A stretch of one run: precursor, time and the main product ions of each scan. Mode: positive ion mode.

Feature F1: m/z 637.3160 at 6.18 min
[581.241] 100.00
[337.028] 44.75
[525.177] 42.02
[393.086] 33.11
[582.237] 19.86
[147.115] 18.04
[395.094] 12.10
[495.393] 12.10
[257.054] 10.27
[338.049] 9.59
[469.104] 8.45
[148.119] 8.22
[413.060] 7.99
[637.318] 7.99
[583.243] 7.08
[539.311] 6.85
[227.042] 6.16
[261.001] 5.94
[526.188] 5.94
[355.042] 5.71
[83.055] 5.48
[241.053] 5.48
[470.116] 5.48
[286.174] 5.25
[335.000] 5.25
[199.197] 5.02
[277.963] 5.02
[571.301] 5.02

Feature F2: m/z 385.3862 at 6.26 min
[324.326] 100.00
[325.332] 30.10
[383.360] 8.21
[340.188] 7.90
[382.330] 7.60
[286.173] 6.38

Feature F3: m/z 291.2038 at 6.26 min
[289.199] 100.00
[175.063] 33.40
[288.199] 31.37
[176.065] 23.02
[189.074] 15.58
[147.070] 12.41
[273.201] 7.90
[243.145] 7.00
[157.108] 6.77
[183.066] 6.77
[184.119] 6.55
[272.170] 6.32
[177.104] 6.09
[172.081] 5.87
[158.060] 5.42
[160.078] 5.42
[199.089] 5.19
[162.051] 4.74
[173.081] 4.74
[185.089] 4.51
[132.986] 4.29
[182.101] 4.29

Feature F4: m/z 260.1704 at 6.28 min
[175.062] 100.00
[186.054] 38.97
[188.068] 30.84
[176.065] 24.35
[146.062] 22.50
[258.152] 21.33
[161.047] 12.06
[147.069] 9.51
[158.044] 7.88
[177.070] 6.72
[159.066] 6.03
[157.052] 5.80
[202.095] 5.80
[189.072] 5.33
[133.060] 4.87
[170.092] 4.41

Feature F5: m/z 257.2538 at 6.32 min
[175.065] 100.00
[146.065] 35.11
[186.059] 34.45
[162.051] 23.18
[188.076] 20.53
[147.071] 19.20
[201.082] 15.23
[145.981] 13.24

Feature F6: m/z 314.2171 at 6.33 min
[314.216] 100.00
[188.071] 35.72
[175.062] 33.86
[186.053] 19.58
[312.197] 19.04
[172.068] 12.96
[146.056] 11.90
[298.223] 9.26
[214.093] 8.47
[177.062] 8.20
[201.082] 8.20
[196.070] 7.67
[259.205] 7.67
[173.081] 7.41
[148.039] 6.62
[312.360] 6.62
[174.055] 6.09
[297.250] 6.09
[270.197] 5.55
[216.103] 5.29
[296.207] 3.70

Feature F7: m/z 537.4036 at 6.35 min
[535.360] 100.00
[369.197] 94.56
[534.258] 78.36
[347.100] 72.96
[85.100] 67.56
[263.223] 67.56
[336.367] 67.56
[295.150] 51.36
[323.126] 51.36

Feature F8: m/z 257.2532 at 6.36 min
[175.064] 100.00
[186.058] 63.04
[146.065] 35.62
[200.071] 35.62
[188.072] 31.52
[189.074] 29.44
[97.065] 21.92
[134.069] 21.92
[118.068] 19.86
[174.055] 19.18
[168.087] 18.49
[199.098] 18.49
[197.116] 17.81
[230.154] 17.81
[147.071] 15.76
[201.091] 14.38

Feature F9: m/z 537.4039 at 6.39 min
[369.210] 100.00
[496.294] 73.30
[125.095] 71.65
[261.148] 64.96
[278.208] 64.96
[287.188] 59.98
[270.176] 51.64
[191.174] 50.00
[260.160] 48.33
[364.156] 48.33
[266.261] 44.98
[123.121] 43.34
[183.170] 38.32
[274.130] 35.01
[468.915] 33.33
[498.306] 33.33
[192.171] 31.66
[534.350] 31.66

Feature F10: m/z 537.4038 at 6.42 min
[496.298] 100.00
[153.130] 33.01
[137.097] 31.06
[143.102] 30.08
[257.180] 30.08
[497.297] 30.08
[209.188] 29.12
[307.049] 29.12
[265.261] 28.15
[195.178] 27.17
[157.123] 26.22
[247.235] 26.22
[195.116] 25.24
[213.189] 24.26
[365.787] 23.29
[151.149] 21.35
[370.201] 21.35
[503.489] 21.35

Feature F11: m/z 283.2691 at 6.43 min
[186.055] 100.00
[175.062] 51.86
[226.111] 18.02
[184.067] 15.08
[185.081] 13.23
[188.069] 13.23
[147.068] 12.50
[93.069] 11.40
[145.068] 11.03
[173.131] 11.03
[212.102] 11.03
[216.103] 11.03
[95.091] 10.66
[239.146] 10.66
[240.143] 10.30
[148.070] 9.92
[149.134] 9.92
[155.069] 9.56
[177.163] 9.19
[174.055] 8.83
[161.047] 8.45
[130.062] 8.09
[227.099] 8.09
[180.068] 7.72
[146.060] 7.35
[144.133] 6.98

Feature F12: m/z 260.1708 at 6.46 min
[175.062] 100.00
[188.072] 40.04
[186.056] 31.59
[176.067] 30.90
[146.055] 16.70
[147.067] 14.65
[174.059] 12.36
[189.078] 12.36
[258.150] 11.44
[160.069] 8.93
[104.050] 6.86
[172.087] 6.86
[128.887] 5.72
[148.070] 5.72
[177.078] 5.72
[119.074] 5.49
[158.067] 5.26
[144.073] 5.04
[187.032] 5.04
[174.939] 4.81
[159.067] 4.58

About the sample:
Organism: Pseudomonas aeruginosa
MS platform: microTOF LC
Genotype: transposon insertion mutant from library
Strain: PA14
Extract: ethyl acetate/methanol
Study: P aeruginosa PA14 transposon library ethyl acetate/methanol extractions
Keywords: proteomics
